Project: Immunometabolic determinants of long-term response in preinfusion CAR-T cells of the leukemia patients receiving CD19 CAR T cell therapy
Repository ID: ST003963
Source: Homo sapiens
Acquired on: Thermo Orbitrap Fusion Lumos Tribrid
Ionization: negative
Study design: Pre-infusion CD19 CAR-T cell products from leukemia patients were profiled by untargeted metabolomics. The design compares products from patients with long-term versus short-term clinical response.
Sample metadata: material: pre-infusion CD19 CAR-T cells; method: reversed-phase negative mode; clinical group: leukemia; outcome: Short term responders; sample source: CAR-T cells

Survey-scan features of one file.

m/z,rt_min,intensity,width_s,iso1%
369.0167,8.05,2.1e5,42,-
507.0281,8.05,1.8e5,56,-
377.0237,8.05,1.7e5,60,-
424.9870,8.05,1.6e5,54,-
441.0372,8.05,1.4e5,50,-
445.0493,8.05,1.1e5,31,-
359.0328,8.05,9.7e4,51,-
475.0596,8.05,8.5e4,19,-
553.0325,8.05,7.0e4,9,-
443.0150,8.06,2.7e5,65,-
202.0311,8.06,2.1e5,5,-
313.2393,8.06,1.5e5,8,-
503.0534,8.06,7.3e4,8,-
361.0108,8.07,3.4e5,60,-
415.0216,8.07,3.2e5,57,-
331.0015,8.07,2.6e5,59,-
427.0213,8.07,2.4e5,61,-
386.9903,8.07,2.3e5,71,-
313.0099,8.07,1.8e5,59,-
389.0238,8.07,1.7e5,43,-
461.0441,8.07,1.5e5,50,-
378.9842,8.07,1.1e5,34,-
477.0557,8.07,9.0e4,7,-
205.0090,8.07,8.5e4,15,-
437.0425,8.07,7.6e4,23,-
221.0034,8.07,6.9e4,7,-
587.0370,8.07,6.8e4,7,-
435.0456,8.07,6.8e4,8,-
344.9800,8.07,6.8e4,5,-
399.0453,8.07,6.6e4,5,-
166.9938,8.07,6.5e4,6,-
185.0034,8.07,6.5e4,14,-
484.9872,8.07,6.4e4,5,-
397.0114,8.08,3.4e5,48,-
394.9958,8.08,2.9e5,47,-
381.0171,8.08,2.6e5,51,-
401.0231,8.08,2.4e5,42,-
407.0145,8.08,2.4e5,57,-
441.0183,8.08,2.3e5,58,-
420.9930,8.08,2.2e5,47,-
461.0247,8.08,2.2e5,53,-
433.0488,8.08,2.0e5,39,-
271.1920,8.08,1.9e5,4,-
411.0271,8.08,1.8e5,42,-
396.9923,8.09,2.9e5,49,-
202.0466,8.09,2.5e5,6,-
362.9894,8.09,2.2e5,48,-
395.0329,8.09,1.2e5,56,-
255.0266,8.09,8.2e4,11,-
285.2077,8.10,2.5e5,4,-
421.0300,8.10,1.9e5,37,-
379.0398,8.10,5.8e4,5,-
445.0121,8.11,2.7e5,61,-
293.1765,8.11,2.6e5,3,-
808.3134,8.11,2.4e5,4,-
463.0402,8.11,1.6e5,50,-
201.0732,8.11,1.1e5,17,-
494.9908,8.11,7.3e4,6,-
831.5975,8.11,6.7e4,7,-
413.0056,8.12,3.3e5,56,-
451.0398,8.12,3.1e5,43,-
367.0017,8.12,2.7e5,65,-
392.9811,8.12,2.3e5,7,-
457.0309,8.12,1.8e5,60,-
445.0313,8.12,1.6e5,74,-
448.9872,8.12,1.4e5,55,-
521.0443,8.12,1.2e5,42,-
380.9804,8.12,1.0e5,38,-
569.0068,8.12,7.4e4,4,-
187.9423,8.12,7.4e4,4,-
415.0023,8.13,3.6e5,48,-
471.0089,8.14,3.3e5,56,-
433.0298,8.14,1.8e5,40,-
447.0650,8.14,8.6e4,8,-
429.0179,8.15,2.7e5,51,-
409.0116,8.15,2.5e5,53,-
412.9869,8.15,1.9e5,43,-
301.1664,8.15,1.3e5,3,-
559.0417,8.15,1.2e5,72,-
131.0352,8.15,1.0e5,73,-
145.0510,8.15,1.0e5,73,-
447.0460,8.15,7.4e4,5,-
134.8949,8.15,7.3e4,3,-
406.0212,8.16,8.0e4,24,-
392.9991,8.17,2.9e5,44,-
403.0212,8.17,2.7e5,61,-
432.9930,8.17,2.6e5,40,-
467.0343,8.17,2.4e5,51,-
363.0262,8.17,1.6e5,47,-
539.0347,8.17,1.6e5,49,-
465.0556,8.17,1.3e5,32,-
415.0394,8.17,1.0e5,43,-
418.9966,8.18,2.8e5,79,-
479.0344,8.18,2.5e5,49,-
488.9994,8.18,2.5e5,40,-
384.9931,8.18,2.0e5,64,-
400.9867,8.18,2.0e5,43,-
311.1869,8.18,1.8e5,2,-
473.0434,8.18,1.3e5,48,-
428.9811,8.18,9.6e4,21,-
